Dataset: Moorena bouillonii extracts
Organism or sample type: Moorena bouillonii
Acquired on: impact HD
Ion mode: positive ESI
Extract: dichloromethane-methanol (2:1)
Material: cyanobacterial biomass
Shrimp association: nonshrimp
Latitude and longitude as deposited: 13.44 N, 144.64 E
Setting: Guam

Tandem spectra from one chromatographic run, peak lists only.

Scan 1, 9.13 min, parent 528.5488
[528.549 (100%) | 526.533 (5%) | 526.443 (2%) | 525.513 (2%) | 459.468 (1%) | 458.468 (3%) | 295.141 (1%) | 283.248 (1%) | 247.116 (1%) | 193.069 (1%) | 162.071 (2%)]

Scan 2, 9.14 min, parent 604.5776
[604.576 (100%) | 602.589 (40%) | 602.464 (5%) | 601.620 (14%) | 601.544 (7%) | 516.514 (4%) | 515.514 (7%) | 324.351 (4%) | 324.317 (4%) | 322.300 (8%) | 320.285 (4%) | 114.101 (8%) | 105.041 (9%) | 97.073 (4%)]

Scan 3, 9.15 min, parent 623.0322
[623.031 (100%) | 620.607 (29%) | 620.582 (27%) | 619.593 (14%) | 558.015 (26%) | 541.004 (8%) | 540.004 (81%) | 477.985 (30%) | 475.992 (19%) | 455.983 (18%) | 415.965 (9%) | 413.973 (10%) | 393.964 (15%) | 331.943 (8%)]

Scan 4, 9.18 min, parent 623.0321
[623.031 (100%) | 620.608 (27%) | 619.580 (12%) | 558.016 (28%) | 541.003 (8%) | 540.005 (81%) | 477.987 (34%) | 475.990 (22%) | 455.985 (15%) | 415.967 (13%) | 393.965 (16%) | 351.952 (8%) | 331.944 (9%) | 289.933 (7%)]

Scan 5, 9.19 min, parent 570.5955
[570.597 (100%) | 568.576 (9%) | 568.489 (4%) | 568.442 (2%) | 567.572 (1%) | 567.522 (2%) | 567.475 (2%) | 502.496 (3%) | 500.513 (2%) | 388.394 (1%) | 347.342 (1%) | 346.339 (2%) | 253.089 (1%) | 123.014 (2%)]

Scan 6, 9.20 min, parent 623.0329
[623.033 (92%) | 620.600 (23%) | 619.584 (11%) | 558.016 (34%) | 541.008 (9%) | 540.004 (100%) | 477.984 (36%) | 475.990 (20%) | 455.983 (19%) | 415.966 (16%) | 413.972 (11%) | 393.964 (23%) | 351.953 (7%) | 331.946 (11%)]

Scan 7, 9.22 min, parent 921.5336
[921.532 (18%) | 919.589 (15%) | 918.587 (28%) | 886.561 (17%) | 645.232 (30%) | 644.235 (37%) | 643.230 (75%) | 642.227 (15%) | 640.286 (15%) | 639.281 (23%) | 628.217 (13%) | 627.219 (48%) | 626.226 (48%) | 625.221 (100%)]

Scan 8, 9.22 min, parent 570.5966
[570.596 (100%) | 568.579 (6%) | 568.498 (3%) | 567.623 (1%) | 567.513 (1%) | 530.493 (1%) | 502.448 (2%) | 501.519 (2%) | 346.343 (2%) | 317.238 (2%) | 280.112 (1%) | 195.082 (2%) | 179.125 (1%) | 123.015 (2%)]

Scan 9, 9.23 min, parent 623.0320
[623.032 (100%) | 620.607 (19%) | 619.581 (7%) | 558.014 (33%) | 541.007 (8%) | 540.004 (95%) | 477.986 (36%) | 475.992 (24%) | 455.984 (19%) | 415.967 (16%) | 413.972 (15%) | 393.965 (21%) | 351.952 (8%) | 331.946 (12%)]

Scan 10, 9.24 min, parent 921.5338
[921.527 (17%) | 918.589 (20%) | 885.551 (14%) | 645.232 (23%) | 644.232 (27%) | 643.230 (81%) | 642.224 (16%) | 640.289 (20%) | 639.285 (19%) | 627.220 (38%) | 626.223 (36%) | 625.221 (100%) | 607.257 (13%) | 579.261 (13%)]

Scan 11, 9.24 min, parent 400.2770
[400.275 (100%) | 365.313 (5%) | 364.314 (12%) | 267.104 (4%)]

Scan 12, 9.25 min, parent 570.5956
[570.596 (100%) | 568.579 (5%) | 568.491 (6%) | 567.526 (1%) | 501.511 (1%) | 500.522 (1%) | 469.485 (2%) | 346.332 (2%) | 317.233 (2%) | 289.252 (1%) | 284.289 (1%) | 283.252 (2%) | 197.060 (1%) | 181.068 (2%)]

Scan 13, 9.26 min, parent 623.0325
[623.031 (100%) | 620.606 (12%) | 558.014 (32%) | 541.005 (9%) | 540.005 (82%) | 477.986 (37%) | 475.990 (21%) | 455.982 (16%) | 415.967 (12%) | 413.971 (13%) | 393.964 (19%) | 351.950 (6%) | 331.947 (9%) | 289.932 (7%)]

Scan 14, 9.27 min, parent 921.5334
[921.530 (19%) | 919.584 (13%) | 918.588 (20%) | 886.560 (19%) | 645.232 (25%) | 644.236 (40%) | 643.233 (79%) | 642.225 (13%) | 639.285 (20%) | 627.218 (42%) | 626.223 (47%) | 625.221 (100%) | 580.264 (12%) | 579.260 (14%)]

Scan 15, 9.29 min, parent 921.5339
[921.529 (24%) | 919.591 (13%) | 918.584 (19%) | 917.580 (15%) | 645.232 (31%) | 644.234 (35%) | 643.233 (82%) | 642.219 (17%) | 640.288 (15%) | 639.281 (20%) | 627.220 (33%) | 626.223 (42%) | 625.221 (100%) | 607.255 (13%)]

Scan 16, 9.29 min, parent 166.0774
[166.075 (6%) | 149.047 (5%) | 148.061 (5%) | 125.060 (12%) | 124.061 (100%) | 123.069 (6%) | 121.059 (6%) | 107.033 (8%) | 83.028 (11%) | 79.022 (5%)]

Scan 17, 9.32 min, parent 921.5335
[921.534 (22%) | 919.587 (15%) | 918.585 (26%) | 645.234 (30%) | 644.231 (35%) | 643.232 (87%) | 642.227 (16%) | 640.284 (11%) | 639.281 (13%) | 628.221 (13%) | 627.219 (43%) | 626.224 (43%) | 625.221 (100%) | 583.209 (12%)]

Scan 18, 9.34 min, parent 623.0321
[623.032 (100%) | 558.015 (26%) | 541.006 (11%) | 540.004 (92%) | 477.986 (38%) | 475.991 (21%) | 457.978 (6%) | 455.983 (16%) | 415.967 (12%) | 413.971 (12%) | 393.964 (20%) | 351.952 (9%) | 331.945 (11%) | 289.933 (6%)]

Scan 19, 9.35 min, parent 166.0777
[166.078 (4%) | 148.064 (9%) | 125.057 (13%) | 124.061 (100%) | 123.065 (10%) | 121.061 (4%) | 107.033 (13%) | 106.037 (4%) | 95.029 (3%) | 83.029 (12%)]

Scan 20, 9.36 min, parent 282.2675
[282.265 (29%) | 280.247 (19%) | 241.257 (12%) | 240.253 (100%) | 238.239 (9%) | 162.072 (17%) | 134.075 (8%) | 111.088 (6%) | 109.073 (7%) | 100.082 (6%) | 83.055 (14%)]

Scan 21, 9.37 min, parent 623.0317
[623.031 (100%) | 558.015 (28%) | 541.006 (10%) | 540.004 (86%) | 477.986 (34%) | 475.990 (20%) | 457.979 (6%) | 455.983 (16%) | 415.968 (14%) | 413.972 (11%) | 393.964 (18%) | 351.952 (8%) | 331.944 (11%) | 289.931 (6%)]

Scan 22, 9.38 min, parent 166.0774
[166.075 (3%) | 164.100 (5%) | 148.066 (4%) | 125.062 (11%) | 124.061 (100%) | 123.055 (10%) | 109.048 (5%) | 107.033 (14%) | 106.038 (3%) | 83.028 (18%)]

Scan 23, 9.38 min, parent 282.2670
[282.266 (23%) | 241.256 (9%) | 240.254 (100%) | 240.212 (6%) | 238.236 (10%) | 225.103 (6%) | 208.865 (6%) | 162.072 (14%) | 151.128 (5%) | 134.072 (5%) | 112.086 (5%) | 95.057 (10%) | 86.066 (5%) | 83.056 (6%)]

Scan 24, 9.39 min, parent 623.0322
[623.031 (100%) | 558.015 (32%) | 541.006 (10%) | 540.004 (92%) | 477.986 (34%) | 475.990 (20%) | 457.978 (6%) | 455.982 (21%) | 415.966 (12%) | 413.970 (14%) | 393.964 (22%) | 351.953 (9%) | 331.944 (13%) | 289.932 (7%)]

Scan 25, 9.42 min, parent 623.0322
[623.031 (100%) | 558.014 (30%) | 541.008 (11%) | 540.005 (93%) | 477.985 (35%) | 475.991 (21%) | 457.979 (6%) | 455.983 (19%) | 415.967 (15%) | 413.970 (14%) | 393.965 (22%) | 351.951 (7%) | 331.945 (12%) | 289.931 (6%)]

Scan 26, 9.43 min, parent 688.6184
[688.618 (100%) | 686.670 (2%) | 686.603 (2%) | 685.674 (2%) | 620.538 (1%) | 618.535 (2%) | 602.529 (2%) | 601.533 (1%) | 600.529 (4%) | 406.319 (2%) | 330.306 (1%) | 225.113 (1%) | 169.043 (2%) | 155.027 (1%)]

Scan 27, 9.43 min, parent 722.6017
[722.602 (100%) | 720.642 (3%) | 720.597 (3%) | 719.659 (3%) | 719.582 (1%) | 603.532 (1%) | 602.527 (3%) | 601.526 (2%) | 600.528 (7%) | 259.098 (2%) | 216.907 (1%) | 163.056 (1%) | 105.042 (10%) | 104.034 (7%)]

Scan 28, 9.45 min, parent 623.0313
[623.031 (100%) | 558.015 (30%) | 541.007 (11%) | 540.004 (93%) | 477.986 (41%) | 475.989 (20%) | 457.980 (6%) | 455.983 (20%) | 415.965 (14%) | 413.971 (14%) | 393.964 (21%) | 351.951 (10%) | 331.945 (11%) | 289.931 (6%)]

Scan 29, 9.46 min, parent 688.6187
[688.619 (100%) | 686.684 (2%) | 686.603 (4%) | 685.663 (2%) | 685.611 (1%) | 618.539 (2%) | 602.526 (1%) | 601.526 (2%) | 600.530 (4%) | 406.320 (2%) | 330.306 (2%) | 225.111 (1%) | 169.045 (2%) | 168.038 (2%)]

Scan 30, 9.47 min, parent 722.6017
[722.602 (100%) | 720.668 (2%) | 720.604 (2%) | 719.716 (2%) | 719.664 (2%) | 719.582 (1%) | 618.542 (1%) | 601.528 (2%) | 600.529 (5%) | 259.100 (2%) | 216.906 (2%) | 106.044 (2%) | 105.041 (11%) | 104.033 (6%)]
